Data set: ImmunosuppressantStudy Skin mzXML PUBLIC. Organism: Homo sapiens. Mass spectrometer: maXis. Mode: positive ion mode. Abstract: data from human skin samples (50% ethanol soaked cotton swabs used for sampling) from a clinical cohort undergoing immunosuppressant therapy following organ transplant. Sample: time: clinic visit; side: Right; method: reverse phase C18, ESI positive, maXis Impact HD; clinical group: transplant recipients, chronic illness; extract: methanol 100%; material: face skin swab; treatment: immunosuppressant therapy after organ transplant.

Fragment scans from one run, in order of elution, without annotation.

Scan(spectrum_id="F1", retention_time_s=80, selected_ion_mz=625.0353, ions={291.9403: 2, 329.9558: 2, 331.9541: 2, 393.9688: 5, 413.9769: 4, 415.9706: 4, 455.9912: 5, 475.9940: 4, 477.9885: 5, 540.0073: 15, 541.0071: 4, 558.0159: 9, 622.0284: 100, 623.0311: 42})

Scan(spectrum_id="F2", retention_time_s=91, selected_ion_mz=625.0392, ions={331.9522: 3, 393.9707: 6, 413.9775: 4, 415.9705: 4, 455.9877: 3, 475.9928: 6, 477.9890: 7, 540.0051: 14, 541.0096: 4, 558.0136: 5, 622.0283: 100, 623.0308: 30})

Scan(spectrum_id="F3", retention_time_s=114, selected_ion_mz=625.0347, ions={204.9740: 2, 274.9311: 2, 331.9533: 3, 351.9612: 3, 393.9680: 5, 413.9757: 2, 415.9708: 3, 455.9896: 5, 475.9919: 4, 477.9884: 8, 478.9927: 2, 540.0048: 18, 541.0075: 4, 558.0157: 5, 622.0291: 100, 623.0313: 36})

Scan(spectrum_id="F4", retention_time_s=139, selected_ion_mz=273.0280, ions={80.0478: 11, 81.0744: 7, 92.0198: 9, 92.0514: 40, 93.0563: 14, 107.0469: 7, 108.0166: 5, 108.0464: 100, 109.0507: 15, 111.0456: 7, 111.0624: 7, 116.0297: 18, 116.0641: 7, 122.0389: 7, 123.0464: 8, 130.0918: 7, 153.0913: 8, 156.0112: 30, 157.0182: 6, 157.0491: 7, 158.0052: 6, 158.0589: 8, 159.0369: 9, 179.1142: 8, 182.9968: 7, 219.1034: 7, 226.0943: 8, 227.0415: 7})

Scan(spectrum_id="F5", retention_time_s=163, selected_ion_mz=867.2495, ions={108.0460: 7, 130.0282: 5, 156.0130: 80, 157.0122: 7, 158.0101: 6, 174.0310: 4, 197.1587: 6, 204.0849: 5, 233.1160: 5, 249.1126: 41, 250.1116: 6, 251.0941: 5, 268.1234: 9, 285.0217: 100, 285.1696: 6, 286.0252: 8, 287.0182: 35, 370.0946: 5, 410.1099: 4, 449.1949: 5, 493.6622: 6, 545.5778: 6, 549.1660: 5, 551.1645: 6, 587.1919: 5, 602.1978: 5, 605.2152: 9, 606.2339: 4})

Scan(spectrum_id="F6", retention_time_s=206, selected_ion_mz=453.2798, ions={107.0518: 7, 116.9734: 7, 123.0433: 6, 137.0604: 8, 141.0856: 8, 149.1005: 8, 155.1090: 8, 169.1194: 8, 197.1560: 7, 208.1373: 7, 216.1804: 9, 237.1065: 7, 245.1094: 7, 249.1425: 8, 267.1145: 8, 281.0283: 8, 303.0809: 10, 337.1752: 7, 368.9577: 8, 395.2169: 7, 402.2760: 7, 433.2646: 9, 435.2348: 10, 435.2640: 16, 436.2894: 7, 451.2260: 21, 451.2665: 31, 453.2831: 100})

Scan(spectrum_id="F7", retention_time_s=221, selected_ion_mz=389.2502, ions={81.0709: 9, 137.0963: 9, 139.0798: 11, 150.0269: 9, 167.0769: 9, 173.0849: 17, 177.1315: 9, 195.0810: 10, 213.0703: 10, 215.1421: 12, 219.0810: 9, 234.0739: 9, 247.0799: 13, 249.0844: 10, 277.0808: 10, 279.0708: 21, 280.0698: 9, 289.0659: 9, 291.1020: 13, 305.0785: 12, 307.0634: 9, 309.1136: 16, 335.0569: 10, 337.1110: 11, 338.1002: 10, 339.1202: 16, 387.2370: 22, 389.2496: 100})

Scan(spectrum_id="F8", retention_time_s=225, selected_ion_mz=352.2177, ions={91.0520: 18, 101.0971: 16, 105.0710: 22, 107.0902: 20, 113.0228: 15, 113.0652: 15, 114.0902: 16, 117.0617: 17, 124.0824: 17, 133.1027: 22, 153.0741: 17, 153.0990: 17, 155.0392: 17, 167.0733: 14, 175.1135: 15, 193.1288: 16, 198.1386: 16, 201.1327: 22, 207.1873: 14, 219.1001: 18, 244.0940: 15, 258.1836: 15, 279.0354: 19, 291.1428: 15, 298.9623: 16, 333.2026: 42, 350.2050: 33, 352.2176: 100})

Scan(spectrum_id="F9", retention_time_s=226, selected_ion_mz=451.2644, ions={59.9907: 10, 97.1047: 9, 123.0846: 9, 130.0282: 9, 133.0659: 11, 139.0751: 10, 141.0903: 15, 165.1290: 12, 167.0693: 10, 180.1017: 8, 191.1073: 10, 206.0966: 8, 229.0686: 9, 249.1006: 9, 293.1400: 9, 298.0815: 9, 311.0580: 9, 320.0787: 10, 333.1649: 9, 335.1894: 19, 377.2020: 9, 391.2093: 13, 397.1320: 9, 423.2481: 9, 433.2590: 15, 449.2158: 13, 449.2454: 48, 451.2642: 100})

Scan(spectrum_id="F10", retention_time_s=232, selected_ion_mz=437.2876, ions={99.0461: 10, 145.1018: 9, 147.0779: 7, 151.0849: 7, 153.0972: 8, 154.0983: 9, 167.0641: 7, 171.0933: 8, 173.0865: 7, 193.0891: 8, 195.0616: 7, 198.1330: 7, 226.0405: 7, 233.1538: 12, 235.1309: 9, 237.0441: 8, 237.1100: 14, 241.1162: 7, 251.1298: 18, 252.0764: 11, 253.1621: 8, 275.0479: 8, 391.2250: 8, 419.2751: 17, 422.2385: 9, 435.2339: 52, 435.2710: 24, 437.2861: 100})

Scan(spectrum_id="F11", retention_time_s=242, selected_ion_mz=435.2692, ions={98.1041: 10, 109.1065: 10, 135.0257: 9, 137.0091: 9, 147.1117: 9, 181.0520: 8, 182.0955: 8, 197.1335: 9, 201.0759: 8, 210.0867: 8, 221.0783: 15, 223.0979: 8, 227.0745: 11, 228.0779: 8, 239.1504: 9, 243.1055: 9, 251.1246: 11, 285.1762: 8, 291.1923: 8, 307.1750: 9, 335.1821: 14, 377.2322: 11, 391.2328: 8, 417.2657: 12, 419.2700: 9, 433.2190: 23, 433.2503: 16, 435.2719: 100})

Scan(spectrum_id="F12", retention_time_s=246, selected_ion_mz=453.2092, ions={95.0493: 7, 107.0881: 8, 149.0601: 7, 167.1053: 7, 193.1195: 9, 196.0976: 8, 197.1140: 8, 205.1315: 7, 209.0792: 7, 218.1877: 7, 221.1185: 8, 231.0551: 9, 249.1383: 7, 251.1275: 12, 291.1938: 7, 295.0909: 7, 309.1608: 7, 310.1700: 8, 315.1219: 9, 319.1886: 7, 335.1848: 8, 347.1385: 7, 381.2281: 7, 394.2204: 7, 405.2256: 9, 450.2596: 7, 451.2670: 40, 453.2092: 100})

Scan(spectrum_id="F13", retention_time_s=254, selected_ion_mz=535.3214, ions={122.0369: 10, 125.1028: 10, 135.0884: 9, 137.0605: 13, 143.1082: 11, 165.0524: 11, 177.0945: 9, 177.1343: 9, 187.1174: 9, 224.1017: 10, 227.1678: 16, 231.1380: 10, 238.0832: 12, 286.1054: 10, 297.1747: 10, 326.0384: 10, 338.1870: 10, 355.1183: 10, 375.2175: 14, 419.2393: 17, 434.2496: 11, 477.2816: 11, 478.2802: 17, 519.3322: 10, 533.2719: 12, 533.3091: 36, 533.3540: 14, 535.3205: 100})

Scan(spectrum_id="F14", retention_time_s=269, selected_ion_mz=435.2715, ions={97.1027: 8, 114.0945: 4, 143.1041: 5, 144.0793: 5, 153.0889: 7, 162.0649: 4, 169.1090: 4, 170.0244: 4, 175.1036: 9, 177.0562: 4, 181.0517: 5, 191.1074: 4, 193.0808: 4, 202.1048: 4, 227.1255: 6, 237.0640: 5, 244.1344: 4, 245.1376: 5, 249.0817: 4, 250.1515: 4, 323.1179: 5, 333.2073: 5, 351.1797: 4, 359.2377: 4, 377.2223: 4, 419.2461: 6, 433.2542: 19, 435.2697: 100})

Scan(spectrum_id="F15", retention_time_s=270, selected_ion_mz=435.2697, ions={107.0513: 6, 125.0998: 5, 127.0413: 7, 139.1150: 6, 147.1214: 7, 151.1119: 6, 161.0954: 4, 167.0697: 5, 175.1493: 6, 187.1445: 7, 189.0619: 6, 205.0773: 6, 207.1386: 10, 227.1493: 5, 249.1436: 11, 262.0473: 6, 277.1425: 6, 277.1823: 6, 307.0774: 6, 333.2030: 4, 389.1978: 4, 401.1942: 6, 415.2409: 5, 417.2624: 9, 433.0882: 6, 433.2083: 7, 433.2496: 31, 435.2698: 100})

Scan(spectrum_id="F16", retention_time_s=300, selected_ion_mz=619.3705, ions={125.0953: 8, 125.9933: 11, 208.9652: 6, 227.1289: 9, 228.1379: 7, 245.1413: 10, 245.9365: 11, 287.9443: 7, 289.9428: 13, 291.9414: 12, 310.9981: 6, 331.9524: 9, 333.9488: 13, 351.9597: 10, 353.9489: 9, 354.9367: 8, 393.9719: 31, 395.9652: 10, 411.9827: 7, 413.9741: 20, 415.9749: 20, 455.9865: 25, 475.9916: 14, 477.9885: 45, 540.0057: 100, 541.0103: 11, 558.0123: 30, 617.3763: 7})

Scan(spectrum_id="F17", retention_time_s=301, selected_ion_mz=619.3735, ions={125.0982: 8, 125.9922: 15, 189.1149: 10, 269.9377: 9, 291.9352: 7, 292.9237: 7, 309.9514: 7, 311.9455: 8, 329.9501: 7, 331.9515: 16, 333.9447: 8, 373.9608: 12, 393.9701: 27, 395.9647: 7, 411.9774: 8, 413.9775: 8, 415.9715: 24, 455.9890: 27, 457.9842: 7, 475.9943: 29, 477.9887: 46, 478.9817: 9, 494.0047: 7, 540.0042: 100, 541.0059: 9, 558.0149: 41, 617.3598: 11, 619.3679: 13})

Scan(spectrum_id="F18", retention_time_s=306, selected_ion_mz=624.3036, ions={331.9524: 4, 393.9697: 4, 455.9863: 3, 475.9944: 2, 477.9890: 5, 540.0061: 13, 541.0114: 3, 558.0162: 5, 622.0283: 100, 624.3071: 3})

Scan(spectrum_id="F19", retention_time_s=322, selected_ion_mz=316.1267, ions={47.9544: 2, 77.0380: 3, 81.0302: 3, 95.0887: 3, 105.0349: 75, 105.0718: 5, 106.0380: 7, 107.0901: 2, 121.1035: 3, 125.0580: 2, 131.0866: 2, 149.0609: 100, 150.0625: 16, 167.0434: 2, 173.1335: 3, 198.2225: 3, 240.9955: 3, 243.0029: 3, 245.0499: 2, 252.2668: 4, 282.2780: 3})

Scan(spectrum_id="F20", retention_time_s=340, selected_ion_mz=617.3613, ions={93.0697: 54, 101.0270: 42, 125.0958: 55, 151.1119: 37, 155.1046: 47, 171.1008: 38, 187.0983: 42, 189.1129: 55, 208.9683: 35, 211.1735: 33, 223.0980: 40, 227.1286: 100, 239.1286: 35, 253.1487: 36, 256.1939: 33, 314.1776: 40, 354.9477: 36, 393.9709: 41, 397.2206: 64, 414.9640: 49, 415.9944: 62, 433.9714: 39, 457.9890: 35, 477.9852: 44, 540.0079: 78, 558.0041: 71, 558.0364: 63, 615.3121: 35})

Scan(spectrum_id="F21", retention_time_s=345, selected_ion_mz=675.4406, ions={123.0810: 43, 137.1338: 56, 167.1051: 52, 173.1301: 38, 175.1033: 45, 185.1340: 34, 190.1203: 38, 227.1308: 71, 229.1650: 38, 239.2167: 43, 239.2396: 96, 240.2413: 55, 243.1785: 50, 245.1387: 47, 257.1566: 42, 313.2760: 100, 391.2408: 45, 395.2966: 37, 401.2500: 39, 404.2914: 34, 409.2746: 44, 411.2462: 43, 419.2519: 38, 457.2611: 40, 515.3185: 86, 621.4373: 38, 672.4337: 51, 673.4175: 44})

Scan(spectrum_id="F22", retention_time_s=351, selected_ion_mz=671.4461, ions={95.0861: 8, 109.0744: 8, 125.0915: 12, 147.0851: 8, 166.0771: 8, 190.1037: 8, 195.1366: 9, 199.1208: 8, 227.1286: 19, 229.0865: 8, 230.1577: 9, 237.1261: 8, 339.2267: 8, 395.2313: 8, 397.2125: 8, 399.2224: 8, 421.3067: 8, 447.2336: 8, 449.3303: 8, 469.3414: 8, 483.3055: 8, 485.3317: 11, 509.3235: 8, 515.7442: 8, 519.3724: 8, 525.3028: 9, 669.3727: 28, 671.4490: 100})

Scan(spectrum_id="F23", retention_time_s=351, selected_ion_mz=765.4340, ions={91.0500: 10, 107.0777: 16, 133.0871: 18, 147.1213: 11, 155.1085: 12, 171.1143: 12, 179.0724: 9, 183.1504: 14, 190.0762: 9, 205.1256: 13, 211.0952: 16, 227.1283: 15, 244.1249: 10, 283.0214: 17, 323.1843: 14, 351.2162: 15, 371.1716: 11, 397.2221: 13, 399.2328: 10, 415.2324: 21, 455.2037: 11, 473.2366: 13, 505.3487: 18, 577.3321: 15, 671.9222: 10, 762.4149: 10, 763.4608: 14, 765.4355: 100})

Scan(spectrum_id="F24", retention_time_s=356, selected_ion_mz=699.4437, ions={116.9045: 3, 135.0882: 5, 140.0963: 3, 153.0881: 3, 172.1029: 4, 191.1487: 3, 194.1310: 4, 205.1230: 3, 227.1325: 4, 239.1598: 4, 263.2028: 4, 289.2330: 3, 337.2514: 4, 365.1920: 3, 373.1967: 3, 387.2414: 5, 393.2571: 5, 432.1067: 4, 511.3401: 8, 605.4253: 4, 651.3672: 4, 685.4024: 5, 686.9921: 3, 696.4087: 5, 697.3523: 4, 697.3813: 4, 697.4290: 9, 699.4413: 100})

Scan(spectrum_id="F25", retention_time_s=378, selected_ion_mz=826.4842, ions={123.0441: 6, 131.0839: 8, 155.1060: 7, 165.0854: 7, 167.1216: 6, 171.1044: 8, 189.1134: 16, 203.1055: 7, 227.1274: 100, 228.1297: 13, 245.1393: 68, 245.1964: 7, 246.1437: 18, 257.1683: 7, 277.2165: 7, 313.2734: 64, 314.2758: 17, 341.2490: 10, 347.9140: 7, 435.3419: 6, 454.3160: 6, 468.9617: 6, 469.2464: 8, 477.0956: 7, 483.3679: 40, 484.3672: 11, 808.4893: 6, 823.5051: 8})

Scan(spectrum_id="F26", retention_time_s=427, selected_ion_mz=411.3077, ions={94.0752: 3, 97.1046: 3, 104.0497: 2, 105.0347: 12, 105.0698: 2, 107.0922: 4, 123.1166: 3, 135.0442: 10, 137.0603: 2, 177.0511: 3, 187.0437: 2, 191.0725: 8, 202.0657: 5, 209.0943: 3, 212.1061: 4, 219.0671: 6, 220.0702: 5, 222.0759: 3, 234.0907: 9, 237.0899: 2, 247.0689: 5, 262.0417: 3, 262.0861: 100, 263.0887: 22, 264.0995: 3, 280.0974: 42, 281.0998: 18, 282.0967: 5})

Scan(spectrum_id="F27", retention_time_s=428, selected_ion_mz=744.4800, ions={133.0846: 2, 227.1291: 5, 258.0906: 2, 269.2460: 6, 270.2539: 2, 302.0780: 16, 303.0806: 4, 311.2923: 7, 350.2747: 2, 353.2656: 38, 354.2691: 6, 414.2034: 100, 415.2070: 32, 416.2089: 6, 432.2098: 5, 433.2153: 2})

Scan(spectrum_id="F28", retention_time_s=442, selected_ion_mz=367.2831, ions={123.0905: 24, 147.0851: 24, 151.1118: 26, 153.0245: 26, 163.1465: 22, 221.1924: 23, 318.7189: 24, 324.3256: 100, 325.3372: 36})

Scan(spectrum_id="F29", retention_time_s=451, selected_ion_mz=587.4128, ions={91.0596: 3, 105.0699: 4, 111.0814: 4, 139.0728: 4, 149.1015: 3, 177.1290: 3, 179.1794: 3, 181.0866: 5, 189.1142: 4, 193.0864: 3, 205.1167: 3, 221.0712: 3, 221.1186: 4, 227.1276: 6, 261.1520: 6, 267.0290: 4, 267.1596: 4, 279.2299: 4, 283.2674: 4, 284.2651: 4, 285.2700: 3, 286.2687: 3, 317.1720: 3, 413.3391: 3, 533.3856: 4, 569.5369: 7, 570.5348: 6, 587.4127: 100})

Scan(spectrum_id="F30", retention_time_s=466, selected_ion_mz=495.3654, ions={133.1006: 6, 145.1006: 7, 183.1033: 6, 184.0762: 9, 188.1349: 6, 201.1297: 9, 207.0671: 9, 239.1273: 7, 239.2400: 8, 248.2372: 7, 277.1460: 6, 280.2044: 7, 280.2378: 8, 294.1422: 9, 298.2915: 7, 302.1457: 7, 305.1787: 6, 345.2083: 6, 463.3823: 6, 493.3459: 6, 495.3647: 100})
